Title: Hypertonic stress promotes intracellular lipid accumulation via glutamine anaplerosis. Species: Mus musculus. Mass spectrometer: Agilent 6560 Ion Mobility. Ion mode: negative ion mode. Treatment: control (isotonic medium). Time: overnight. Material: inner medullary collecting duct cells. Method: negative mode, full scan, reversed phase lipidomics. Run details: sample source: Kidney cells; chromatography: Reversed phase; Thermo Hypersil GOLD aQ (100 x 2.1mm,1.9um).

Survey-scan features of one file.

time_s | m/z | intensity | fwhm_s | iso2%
1193 | 337.008 | 1.5e4 | 20 | -
1193 | 154.993 | 7.6e3 | 27 | -
1194 | 221.002 | 8.4e3 | 11 | -
1195 | 533.023 | 1.5e4 | 327 | -
1195 | 186.999 | 1.2e4 | 289 | -
1195 | 202.995 | 8.8e3 | 14 | -
1195 | 253.008 | 8.1e3 | 21 | -
1196 | 349.009 | 1.4e4 | 5 | -
1196 | 261.000 | 9.7e3 | 23 | -
1197 | 244.996 | 1.4e4 | 29 | -
1197 | 971.059 | 1.1e4 | 450 | -
1197 | 178.994 | 8.8e3 | 53 | -
1197 | 489.271 | 8.2e3 | 38 | -
1198 | 116.996 | 7.8e3 | 8 | -
1199 | 535.023 | 1.4e4 | 448 | -
1199 | 205.007 | 8.3e3 | 11 | -
1200 | 214.996 | 9.7e3 | 41 | -
1201 | 254.989 | 1.6e4 | 10 | -
1201 | 305.006 | 1.4e4 | 11 | -
1202 | 485.017 | 1.5e4 | 446 | -
1202 | 613.029 | 1.4e4 | 445 | -
1203 | 469.020 | 1.8e4 | 449 | -
1203 | 325.001 | 1.7e4 | 441 | -
1203 | 266.999 | 1.3e4 | 77 | -
1203 | 260.999 | 1.1e4 | 10 | -
1203 | 223.000 | 1.1e4 | 20 | -
1204 | 369.033 | 1.1e4 | 7 | -
1205 | 683.037 | 1.5e4 | 451 | -
1205 | 303.003 | 1.5e4 | 149 | -
1205 | 270.999 | 1.1e4 | 35 | -
1206 | 315.007 | 1.3e4 | 38 | -
1206 | 230.987 | 1.3e4 | 25 | -
1206 | 239.011 | 8.5e3 | 13 | -
1207 | 264.991 | 1.4e4 | 51 | -
1207 | 1031.063 | 1.1e4 | 395 | -
1207 | 243.004 | 1.0e4 | 5 | -
1207 | 265.008 | 1.0e4 | 14 | -
1208 | 701.038 | 1.4e4 | 452 | -
1208 | 207.005 | 9.7e3 | 105 | -
1208 | 206.988 | 8.6e3 | 4 | -
1209 | 473.014 | 1.7e4 | 446 | -
1209 | 231.003 | 1.3e4 | 24 | -
1209 | 431.228 | 8.7e3 | 155 | -
1210 | 445.013 | 1.5e4 | 13 | -
1210 | 707.039 | 1.4e4 | 446 | -
1210 | 257.003 | 1.4e4 | 461 | -
1211 | 335.006 | 1.5e4 | 125 | -
1211 | 238.995 | 9.3e3 | 6 | -
1212 | 337.027 | 1.3e4 | 26 | -
1212 | 1012.059 | 7.9e3 | 73 | -
1213 | 669.035 | 1.4e4 | 445 | -
1213 | 1191.078 | 7.8e3 | 35 | -
1214 | 349.006 | 1.6e4 | 165 | -
1214 | 303.004 | 1.4e4 | 154 | -
1214 | 222.999 | 1.0e4 | 38 | -
1214 | 127.040 | 8.4e3 | 36 | -
1215 | 369.033 | 1.3e4 | 48 | -
1215 | 251.001 | 1.2e4 | 24 | -
1216 | 192.991 | 1.6e4 | 288 | -
1216 | 209.003 | 1.3e4 | 304 | -
1216 | 266.988 | 1.2e4 | 13 | -
1216 | 267.005 | 1.1e4 | 13 | -
1216 | 260.995 | 9.9e3 | 5 | -
1216 | 257.175 | 8.7e3 | 49 | -
1216 | 239.004 | 8.1e3 | 7 | -
1217 | 569.026 | 1.7e4 | 446 | -
1217 | 336.999 | 1.6e4 | 26 | -
1218 | 293.000 | 1.2e4 | 25 | -
1218 | 1083.070 | 9.9e3 | 381 | -
1219 | 401.009 | 2.0e4 | 118 | -
1219 | 315.003 | 1.3e4 | 10 | -
1219 | 230.997 | 1.2e4 | 8 | -
1221 | 241.006 | 1.4e4 | 39 | -
1221 | 1013.063 | 1.2e4 | 403 | -
1221 | 111.045 | 9.5e3 | 241 | -
1221 | 1091.069 | 9.5e3 | 390 | -
1222 | 271.003 | 1.1e4 | 16 | -
1223 | 244.984 | 1.4e4 | 16 | -
1223 | 663.034 | 1.4e4 | 457 | -
1223 | 230.987 | 1.3e4 | 36 | -
1223 | 1009.065 | 1.0e4 | 383 | -
1224 | 355.013 | 2.2e4 | 446 | -
1224 | 337.007 | 1.5e4 | 15 | -
1224 | 757.043 | 1.5e4 | 442 | -
1224 | 243.160 | 1.1e4 | 373 | -
1224 | 238.995 | 8.0e3 | 8 | -
1225 | 373.010 | 2.3e4 | 445 | -
1225 | 273.009 | 1.5e4 | 93 | -
1225 | 315.006 | 1.4e4 | 41 | -
1226 | 423.010 | 2.0e4 | 444 | -
1226 | 292.998 | 1.3e4 | 35 | -
1226 | 218.988 | 1.2e4 | 118 | -
1226 | 233.004 | 1.1e4 | 163 | -
1226 | 1043.065 | 1.1e4 | 421 | -
1226 | 999.063 | 1.1e4 | 442 | -
1227 | 212.997 | 1.1e4 | 65 | -
1227 | 199.000 | 1.0e4 | 158 | -
1227 | 200.999 | 8.2e3 | 7 | -
1228 | 351.007 | 2.1e4 | 446 | -
1228 | 283.003 | 1.5e4 | 118 | -
1228 | 205.006 | 9.4e3 | 21 | -
1229 | 587.027 | 1.5e4 | 447 | -
1229 | 219.003 | 1.1e4 | 118 | -
1229 | 1185.082 | 7.6e3 | 54 | -
1230 | 214.995 | 1.1e4 | 46 | -
1231 | 323.010 | 2.2e4 | 450 | -
1231 | 254.988 | 1.5e4 | 48 | -
1231 | 253.009 | 8.6e3 | 24 | -
1232 | 336.998 | 1.5e4 | 8 | -
1232 | 272.997 | 1.2e4 | 10 | -
1232 | 967.060 | 1.1e4 | 439 | -
1233 | 252.991 | 1.1e4 | 162 | -
1233 | 265.009 | 9.7e3 | 32 | -
1235 | 247.000 | 1.6e4 | 289 | -
1235 | 271.017 | 8.7e3 | 10 | -
1235 | 240.990 | 8.2e3 | 10 | -
1236 | 162.998 | 7.8e3 | 11 | -
1237 | 337.007 | 1.4e4 | 20 | -
1238 | 244.996 | 1.4e4 | 42 | -
1240 | 154.993 | 9.1e3 | 17 | -
1240 | 243.123 | 7.9e3 | 11 | -
1242 | 264.995 | 1.3e4 | 18 | -
1243 | 841.050 | 1.3e4 | 500 | -
1244 | 170.987 | 8.6e3 | 130 | -
1245 | 517.020 | 1.6e4 | 447 | -
1245 | 255.004 | 1.2e4 | 37 | -
1245 | 271.001 | 1.1e4 | 11 | -
1247 | 505.018 | 1.7e4 | 444 | -
1247 | 305.005 | 1.5e4 | 15 | -
1249 | 989.062 | 1.0e4 | 428 | -
1250 | 260.998 | 1.1e4 | 42 | -
1250 | 1183.078 | 7.8e3 | 124 | -
1251 | 1155.078 | 8.4e3 | 275 | -
1251 | 489.271 | 7.9e3 | 25 | -
1252 | 509.022 | 1.4e4 | 129 | -
1252 | 273.007 | 1.3e4 | 7 | -
1252 | 241.008 | 1.3e4 | 5 | -
1252 | 271.005 | 1.1e4 | 35 | -
1252 | 279.000 | 9.7e3 | 6 | -
1252 | 1211.081 | 7.7e3 | 7 | -
1253 | 326.998 | 1.3e4 | 7 | -
1254 | 321.007 | 1.6e4 | 447 | -
1254 | 317.003 | 1.6e4 | 118 | -
1254 | 243.004 | 1.1e4 | 11 | -
1256 | 325.185 | 1.7e4 | 395 | -
1256 | 232.985 | 9.9e3 | 58 | -
1256 | 1181.077 | 8.5e3 | 132 | -
1256 | 357.190 | 8.1e3 | 68 | -
1257 | 162.997 | 8.0e3 | 18 | -
1258 | 272.996 | 1.2e4 | 8 | -
1258 | 1244.919 | 7.9e3 | 77 | -
1259 | 337.000 | 1.6e4 | 7 | -
1259 | 443.016 | 1.5e4 | 287 | -
1259 | 292.998 | 1.2e4 | 65 | -
1260 | 409.010 | 1.3e4 | 86 | -
1261 | 304.997 | 1.5e4 | 23 | -
1261 | 251.009 | 9.5e3 | 8 | -
1262 | 305.020 | 1.3e4 | 23 | -
1262 | 250.994 | 1.2e4 | 8 | -
1262 | 299.185 | 7.9e3 | 39 | -
1263 | 695.035 | 1.3e4 | 305 | -
1264 | 399.011 | 1.6e4 | 110 | -
1265 | 261.000 | 1.0e4 | 12 | -
1267 | 319.002 | 2.1e4 | 445 | -
1267 | 296.998 | 1.3e4 | 9 | -
1268 | 467.016 | 1.6e4 | 96 | -
1268 | 222.999 | 1.0e4 | 106 | -
1268 | 205.006 | 8.3e3 | 18 | -
1269 | 251.002 | 1.3e4 | 69 | -
1269 | 233.003 | 9.7e3 | 28 | -
1271 | 254.992 | 1.5e4 | 6 | -
1271 | 304.997 | 1.4e4 | 24 | -
1271 | 337.027 | 1.2e4 | 17 | -
1271 | 178.994 | 8.5e3 | 69 | -
1272 | 255.004 | 1.3e4 | 18 | -
1272 | 265.008 | 1.0e4 | 23 | -
1273 | 230.987 | 1.3e4 | 34 | -
1274 | 455.015 | 2.0e4 | 445 | -
1274 | 297.001 | 1.4e4 | 65 | -
1274 | 238.995 | 8.3e3 | 43 | -
1274 | 1197.079 | 7.6e3 | 22 | -
1275 | 529.024 | 1.7e4 | 448 | -
1276 | 264.991 | 1.3e4 | 23 | -
1277 | 994.936 | 1.4e4 | 278 | -
1277 | 127.040 | 8.2e3 | 67 | -
1279 | 305.020 | 1.2e4 | 24 | -
1280 | 267.005 | 1.2e4 | 35 | -
1281 | 1175.077 | 8.3e3 | 166 | -
1282 | 241.007 | 1.7e4 | 34 | -
1282 | 274.998 | 1.7e4 | 401 | -
1283 | 214.995 | 9.9e3 | 45 | -
1284 | 467.016 | 1.6e4 | 89 | -
1284 | 435.016 | 1.4e4 | 8 | -
1284 | 327.001 | 1.3e4 | 39 | -
1284 | 260.996 | 9.8e3 | 16 | -
1285 | 483.018 | 1.8e4 | 444 | -
1285 | 387.015 | 1.7e4 | 358 | -
1285 | 266.988 | 1.2e4 | 35 | -
1287 | 226.996 | 1.9e4 | 451 | -
1287 | 421.012 | 1.6e4 | 191 | -
